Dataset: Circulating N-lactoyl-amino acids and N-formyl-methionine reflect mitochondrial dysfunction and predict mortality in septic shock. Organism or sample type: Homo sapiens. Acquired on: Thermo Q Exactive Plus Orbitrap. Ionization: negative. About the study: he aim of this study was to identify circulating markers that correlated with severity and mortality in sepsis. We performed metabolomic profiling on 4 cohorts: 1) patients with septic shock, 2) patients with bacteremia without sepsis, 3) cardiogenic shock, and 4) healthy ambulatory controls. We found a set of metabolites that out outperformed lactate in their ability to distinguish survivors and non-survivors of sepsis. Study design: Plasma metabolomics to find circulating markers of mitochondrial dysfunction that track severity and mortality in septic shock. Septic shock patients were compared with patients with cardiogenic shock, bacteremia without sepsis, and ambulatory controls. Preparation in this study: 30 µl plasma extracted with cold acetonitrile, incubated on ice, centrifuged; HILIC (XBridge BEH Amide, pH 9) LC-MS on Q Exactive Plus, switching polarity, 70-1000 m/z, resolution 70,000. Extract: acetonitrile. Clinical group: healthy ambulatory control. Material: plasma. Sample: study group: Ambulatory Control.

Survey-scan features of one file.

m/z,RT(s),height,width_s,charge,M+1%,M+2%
215.054,250,1.2e5,5,-,-,-
221.020,250,1.0e5,9,-,-,-
160.040,250,9.0e4,11,-,-,-
331.033,250,8.8e4,12,-,-,-
173.045,251,9.9e4,5,-,-,-
84.029,251,5.5e4,51,-,-,-
132.027,252,1.5e5,13,-,-,-
102.064,252,9.4e4,51,-,-,-
122.024,252,5.8e4,6,-,-,-
123.056,252,4.6e4,37,-,-,-
158.962,252,2.8e4,30,-,-,-
116.972,253,4.6e5,19,-,-,-
221.006,253,1.4e5,7,-,-,-
97.030,253,1.4e5,6,-,-,-
130.038,253,1.1e5,5,-,-,-
225.113,253,9.4e4,7,-,-,-
157.087,253,9.3e4,25,-,-,-
126.905,253,7.1e4,51,-,-,-
135.971,253,5.0e4,17,-,-,-
231.028,253,4.3e4,5,-,-,-
267.091,253,3.4e4,36,-,-,-
208.935,254,4.7e5,12,-,-,-
131.084,254,3.8e5,7,-,-,-
158.082,254,3.6e5,7,-,-,-
116.072,254,3.3e5,5,-,-,-
223.097,254,2.3e5,6,-,-,-
294.156,254,2.1e5,5,-,-,-
146.966,254,2.0e5,19,-,-,-
186.077,254,1.5e5,7,-,-,-
221.067,254,1.3e5,14,-,-,-
252.083,254,1.2e5,7,-,-,-
220.976,254,1.2e5,5,-,-,-
115.921,254,1.0e5,8,-,-,-
294.094,254,1.0e5,5,-,-,-
245.111,254,8.2e4,5,-,-,-
228.064,254,7.7e4,6,-,-,-
129.282,254,7.1e4,6,-,-,-
127.040,254,7.1e4,7,-,-,-
195.906,254,7.0e4,24,-,-,-
250.073,254,6.0e4,6,-,-,-
142.910,254,5.5e4,7,-,-,-
135.045,254,5.2e4,21,-,-,-
133.031,254,4.1e4,6,-,-,-
178.051,254,3.8e4,8,-,-,-
220.887,254,3.4e4,47,-,-,-
212.090,256,6.5e5,7,1,9,-
194.906,256,3.6e5,22,-,-,-
215.073,256,3.1e5,6,-,-,-
170.080,256,2.4e5,6,-,-,-
210.932,256,1.7e5,8,-,-,-
283.164,256,1.4e5,5,-,-,-
103.044,256,1.3e5,4,-,-,-
74.962,256,9.5e4,33,-,-,-
229.048,256,6.9e4,8,-,-,-
130.900,256,6.4e4,6,-,-,-
250.982,256,6.0e4,5,-,-,-
201.054,256,5.9e4,5,-,-,-
136.863,256,4.3e4,10,-,-,-
209.934,256,4.2e4,10,-,-,-
180.926,256,3.8e4,21,-,-,-
115.004,256,3.5e4,21,-,-,-
275.036,256,3.3e4,7,-,-,-
269.055,257,7.4e5,7,1,12,36
131.054,257,2.8e5,5,-,-,-
233.078,257,2.2e5,7,-,-,-
143.046,257,1.5e5,6,-,-,-
296.074,257,8.3e4,6,-,-,-
110.025,257,5.8e4,35,-,-,-
99.958,257,5.5e4,12,-,-,-
217.976,257,4.2e4,7,-,-,-
91.051,258,5.6e5,5,-,-,-
103.015,258,2.3e5,5,-,-,-
172.958,258,2.1e5,29,-,-,-
541.266,258,1.4e5,5,-,-,-
231.068,258,3.4e4,6,-,-,-
153.031,259,3.7e5,7,-,-,-
301.021,259,3.0e5,7,-,-,-
265.044,259,2.6e5,6,-,-,-
253.108,259,2.5e5,6,-,-,-
220.063,259,1.7e5,7,-,-,-
306.058,259,1.2e5,6,-,-,-
327.024,259,1.1e5,6,-,-,-
325.066,259,1.1e5,6,-,-,-
328.040,259,1.0e5,6,-,-,-
217.053,259,8.9e4,7,-,-,-
303.018,259,8.6e4,6,-,-,-
244.060,259,5.1e4,6,-,-,-
138.988,259,3.3e4,29,-,-,-
124.002,260,3.0e5,36,-,-,-
427.086,260,1.2e5,5,-,-,-
449.068,260,7.9e4,4,-,-,-
347.047,260,4.9e4,7,-,-,-
261.125,260,4.5e4,5,-,-,-
162.059,260,4.4e4,5,-,-,-
294.113,260,4.0e4,6,-,-,-
240.975,262,4.0e5,9,1,7,30
389.022,262,3.8e5,6,-,-,-
139.026,262,3.4e5,9,-,-,-
97.005,262,2.7e5,7,-,-,-
96.021,262,2.4e5,7,-,-,-
